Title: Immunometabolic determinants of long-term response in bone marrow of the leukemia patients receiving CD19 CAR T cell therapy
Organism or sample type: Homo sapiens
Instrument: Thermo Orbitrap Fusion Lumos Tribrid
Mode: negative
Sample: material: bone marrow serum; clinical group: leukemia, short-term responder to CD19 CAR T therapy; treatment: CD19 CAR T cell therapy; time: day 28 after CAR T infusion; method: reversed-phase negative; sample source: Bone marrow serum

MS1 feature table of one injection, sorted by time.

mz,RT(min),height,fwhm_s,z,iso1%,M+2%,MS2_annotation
830.592,13.18,3.3e6,14,1,52,19,PC 36:2; C44H84NO8P [M+HCOO]-
530.303,13.18,2.6e6,12,1,25,-,
828.574,13.18,2.5e6,14,1,43,-,
852.575,13.18,1.6e6,14,1,44,24,C45H84NNaO10P-
230.956,13.33,2.3e6,14,-,-,-,
566.346,13.34,3.0e7,12,1,30,6,LPC 18:1; C26H52NO7P [M+HCOO]-
506.325,13.34,8.1e6,11,1,27,5,
180.973,13.35,5.4e6,21,-,-,-,
154.974,13.35,3.2e6,18,-,-,-,
190.928,13.43,5.5e6,18,-,-,-,
206.973,13.43,2.2e6,21,-,-,-,
146.939,13.47,4.4e6,19,1,2,-,
336.859,13.47,1.9e6,13,-,-,-,
307.856,13.50,2.8e6,16,1,5,-,
239.903,13.50,1.7e6,20,-,-,-,
235.926,13.52,1.2e7,26,1,4,-,
145.931,13.53,2.5e6,26,-,-,-,
225.897,13.57,2.5e6,15,1,3,32,
215.868,13.58,1.7e6,13,-,-,-,
129.936,13.63,2.5e6,11,-,-,-,
173.926,13.63,2.0e6,11,-,-,-,
115.921,13.64,3.6e6,5,1,5,-,
116.928,13.70,4.9e7,3,-,-,-,
197.808,13.79,1.5e7,2,1,2,46,
195.811,13.79,1.2e7,2,-,-,-,
205.840,13.79,4.8e6,3,-,-,-,
207.837,13.79,4.5e6,3,-,-,-,
117.928,13.80,8.4e6,2,-,-,-,
134.895,13.80,2.8e6,2,-,-,-,
288.620,13.80,2.0e6,35,2,30,-,
117.928,13.82,1.1e7,4,1,8,-,
134.895,13.82,3.5e6,5,-,-,-,
116.928,13.84,9.5e7,11,1,0,3,
216.854,13.84,1.2e7,5,-,-,-,
117.928,13.84,1.1e7,3,1,8,-,
115.921,13.84,5.3e6,16,-,-,-,
114.934,13.84,4.5e6,12,-,-,-,
100.934,13.84,4.3e6,18,-,-,-,
261.851,13.84,4.0e6,16,1,13,3,
144.923,13.84,3.7e6,19,1,1,1,
316.779,13.84,3.1e6,5,1,27,12,
217.854,13.84,2.8e6,5,1,4,6,
132.923,13.84,2.6e6,19,-,-,-,
256.846,13.84,1.6e6,8,-,-,-,
352.854,13.97,1.6e6,28,1,9,-,
225.897,13.99,1.6e6,46,1,3,-,
207.931,14.04,2.3e6,51,-,-,-,
198.936,14.74,9.0e6,59,-,-,-,
170.942,14.74,1.6e6,59,-,-,-,
172.937,14.75,1.7e6,60,-,-,-,
